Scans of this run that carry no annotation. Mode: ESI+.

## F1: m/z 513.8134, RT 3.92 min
89.0593/187
126.0229/84
133.0867/285
134.0900/44
144.0769/208
166.0909/229
177.1127/154
188.1044/120
221.1391/58
227.1447/58
254.1414/36
319.2423/69
337.2545/194
338.2581/52
462.2668/999
463.2711/196
480.2783/123
494.2943/79
495.2823/35
505.2902/40

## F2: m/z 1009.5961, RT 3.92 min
311.0835/999
560.2558/794
611.5555/686
625.1237/734
644.0054/758
699.8831/686
916.0750/686
1007.3304/746
1007.4866/710

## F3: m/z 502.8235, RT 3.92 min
80.0559/60
87.0425/61
89.0592/999
122.0617/74
131.0696/155
133.0856/963
134.0879/113
144.0771/891
166.0894/437
177.1123/753
178.1142/118
188.1025/351
210.1129/57
221.1383/170
254.1420/75
265.1643/93
305.1575/81
309.1883/72
349.1845/63
391.1967/78
419.2225/59
501.2603/91

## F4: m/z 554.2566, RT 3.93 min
109.1016/77
180.1018/72
273.0924/61
279.1255/53
385.0580/68
454.8436/56
500.2164/203
516.7782/60
517.2902/202
518.2292/135
536.2386/207
551.3055/897
552.3036/429
554.2488/999

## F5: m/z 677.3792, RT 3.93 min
89.0587/999
131.0730/254
177.1112/269
301.1584/231
415.2299/257
425.9622/227
525.2886/350
554.2444/703
556.2515/273
560.2703/346
590.5845/219
609.1672/242
610.6611/219
620.4807/277
651.1069/254
665.1362/223
674.2447/330
674.3569/707
674.8615/761
675.1658/254
675.3572/342

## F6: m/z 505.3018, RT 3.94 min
87.0453/52
89.0595/745
117.0923/62
124.0787/96
133.0860/999
134.0909/111
144.0762/383
166.0901/676
175.0956/102
177.1121/754
178.1164/62
180.1015/136
188.1038/358
189.1038/49
199.0939/56
202.0678/111
210.1167/239
221.1411/192
305.1599/63
309.1927/98
331.1703/86
407.1756/54

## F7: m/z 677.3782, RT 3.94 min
89.0593/219
131.0706/192
133.0854/610
177.1135/348
283.1913/139
304.1419/158
314.0859/139
349.1817/231
429.1720/151
469.1717/163
480.9863/153
507.2841/148
639.2988/151
664.4163/156
666.8666/143
674.2261/143
674.3618/999
674.8612/452
675.3015/148
675.3637/165
675.8562/348

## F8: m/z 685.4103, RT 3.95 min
133.0874/660
166.0900/500
177.0540/636
180.0999/999
217.1046/467
229.1042/459
253.1340/572
311.1164/588
393.2089/588
437.2280/524
522.2582/491
525.2874/830
573.2635/491
587.1684/677
622.1895/693
683.3781/943

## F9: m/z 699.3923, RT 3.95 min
89.0586/426
133.0869/959
177.1115/626
538.3052/337
571.2073/289
578.2247/333
622.0278/337
644.0084/688
662.2165/293
696.2618/395
696.3650/999
696.8719/830
697.3705/968
697.8668/289

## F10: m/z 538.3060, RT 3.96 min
89.0596/377
133.0856/377
144.0764/346
166.0893/396
177.1123/244
188.1023/163
210.1174/145
535.2877/999
535.7892/617
536.2895/226

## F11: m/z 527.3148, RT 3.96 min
73.0643/36
89.0593/915
90.0628/76
131.0698/44
133.0854/999
134.0879/56
144.0766/896
155.0990/40
166.0894/589
175.0957/60
177.1114/576
178.1146/55
188.1033/291
210.1161/161
221.1391/190
222.1473/38
232.1278/66
254.1394/34
265.1652/35
283.1751/57
309.1895/62
419.2213/43

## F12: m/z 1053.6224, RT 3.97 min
798.2781/807
1050.5836/999

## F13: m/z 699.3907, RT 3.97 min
89.0585/267
147.0775/260
162.0773/224
232.1243/274
303.1677/391
327.2014/263
393.2096/203
481.2666/242
615.6486/206
628.7944/228
644.0109/441
688.3817/299
695.7197/210
696.3636/999
696.8704/459
696.9123/363
697.3285/345

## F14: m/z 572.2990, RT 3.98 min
208.1448/51
221.1736/52
256.9061/57
277.0940/94
285.0974/68
303.1673/118
360.1642/51
538.2972/999
538.7981/467
539.2951/329
546.2809/650
546.7823/373
547.2795/162
547.7735/77
570.2500/73

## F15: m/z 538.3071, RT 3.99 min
89.0592/618
102.0688/218
133.0849/999
144.0764/365
155.0982/155
166.0905/313
177.1125/260
188.1065/113
535.2830/758
535.7892/389
536.2845/254

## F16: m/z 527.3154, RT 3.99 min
87.0420/91
89.0594/969
111.0733/86
122.0651/72
124.0774/129
133.0851/999
134.0903/111
144.0766/728
166.0901/661
175.0965/110
177.1133/301
180.0997/74
188.1024/179
199.1234/81
210.1141/149
221.1389/251
283.1755/84
402.1979/75
435.2207/84
447.2461/88
479.2455/108
525.2792/91

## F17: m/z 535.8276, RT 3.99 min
80.0591/88
87.0432/216
89.0594/854
102.0681/245
122.0644/102
124.0808/322
130.0681/123
131.0660/116
133.0855/999
142.9417/155
144.0753/209
146.0939/146
155.0976/302
166.0906/117
177.1106/323
188.1033/145
199.1218/95
221.1372/202
492.1689/110
498.2504/88
533.2211/350
534.2204/263

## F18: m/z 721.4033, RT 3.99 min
117.0896/220
133.0862/879
179.1221/182
287.1493/206
349.1862/350
472.0705/176
472.1682/182
472.2096/432
572.9835/185
584.2792/167
675.1235/182
710.3868/235
713.3108/170
718.3866/999
718.8726/667
719.3007/188
719.3823/250
719.8692/173

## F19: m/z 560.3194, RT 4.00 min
89.0593/255
133.0865/461
144.0773/390
166.0890/444
177.1128/250
188.1038/281
210.1179/184
557.2998/999
557.8030/601
558.3020/264

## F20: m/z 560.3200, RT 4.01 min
89.0595/564
133.0849/613
144.0776/400
166.0898/472
177.1122/306
188.1015/186
557.3009/999
557.8029/888
558.3057/413

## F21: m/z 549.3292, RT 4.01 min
87.0428/44
89.0596/600
90.0620/61
124.0793/55
131.0696/58
133.0858/999
134.0899/109
144.0768/877
146.0940/57
155.0984/112
166.0905/696
175.0975/46
177.1116/586
178.1158/62
188.1032/316
210.1163/252
221.1387/148
232.1307/118
254.1416/57
265.1648/46
283.1738/180
435.2191/45

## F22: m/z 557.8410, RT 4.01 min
89.0602/487
133.0859/999
134.0901/82
144.0773/729
146.0949/80
153.0795/71
166.0903/646
177.1128/412
178.1148/58
188.1041/382
201.1148/60
210.1180/260
221.1409/80
232.1293/236
254.1497/96
265.1606/67
276.1571/80
303.1788/71
556.2534/70

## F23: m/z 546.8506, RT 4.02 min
87.0445/53
89.0598/610
102.0683/76
122.0628/84
131.0685/63
133.0851/999
144.0761/576
166.0893/482
168.1068/45
177.1125/580
178.1151/110
188.1029/286
210.1176/138
221.1393/280
222.1467/51
232.1245/46
243.1190/60
265.1671/74
283.1761/47
303.1676/45
309.1875/52
545.2852/98

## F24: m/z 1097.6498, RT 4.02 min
133.0798/999

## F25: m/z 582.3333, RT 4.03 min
89.0595/287
133.0850/427
144.0768/474
166.0896/447
177.1121/276
188.1032/266
210.1174/174
221.1381/161
232.1305/126
579.3148/999
579.8163/422
580.3129/215

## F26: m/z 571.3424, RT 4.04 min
89.0600/546
102.0663/46
117.0918/47
122.0649/58
133.0856/999
134.0902/68
144.0768/561
155.0995/69
166.0903/684
175.0959/83
177.1125/514
178.1148/58
188.1029/383
199.0955/41
199.1249/44
210.1169/226
221.1379/255
232.1288/133
254.1410/87
265.1656/59
283.1746/45
571.3436/49

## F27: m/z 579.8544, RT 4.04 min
89.0599/398
117.0904/76
131.0724/96
133.0852/999
144.0768/517
157.0836/66
166.0893/702
167.0926/74
177.1123/542
188.1026/709
199.0956/66
210.1159/323
219.1236/79
221.1376/134
232.1295/237
254.1451/271
276.1557/83
298.1700/85
571.3320/145
571.8467/101
578.2811/77

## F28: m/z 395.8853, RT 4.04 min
124.0769/53
133.0854/57
160.0509/61
166.0871/51
177.1123/71
180.1004/54
189.0479/44
205.0981/78
218.1002/111
225.0514/51
233.0703/181
239.1034/45
240.1130/92
251.0847/65
262.1223/53
277.0968/127
284.1389/126
321.1217/70
359.1824/60
365.1454/79
393.8716/999
394.2057/441

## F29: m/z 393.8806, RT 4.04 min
89.0603/519
98.9753/277
99.9928/277
124.0748/484
133.0883/303
161.0663/515
163.0246/398
174.0742/532
218.0981/800
233.0704/796
240.1103/908
249.1273/406
251.0778/545
262.1241/999
271.1244/355
277.0957/476
303.1080/575
321.1288/437
350.1791/355
355.0663/277
365.1455/424
379.1968/320

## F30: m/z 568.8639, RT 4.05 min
87.0447/48
89.0596/746
122.0637/35
124.0818/41
131.0686/45
133.0856/999
144.0769/636
166.0900/596
175.0936/32
177.1113/562
188.1019/332
210.1160/158
221.1375/142
232.1289/103
239.1476/38
254.1423/46
265.1625/33
283.1721/62
287.1432/36
309.1856/36
375.2075/35
567.2981/56

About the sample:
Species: Homo sapiens
Instrument: maXis
Preparation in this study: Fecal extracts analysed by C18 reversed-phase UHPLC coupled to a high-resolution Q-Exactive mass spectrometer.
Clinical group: inflammatory bowel disease
Material: feces
Project: IBD Severity Part 2 Human Samples
Tags: Human, IBD, Fecal, Serum
Repository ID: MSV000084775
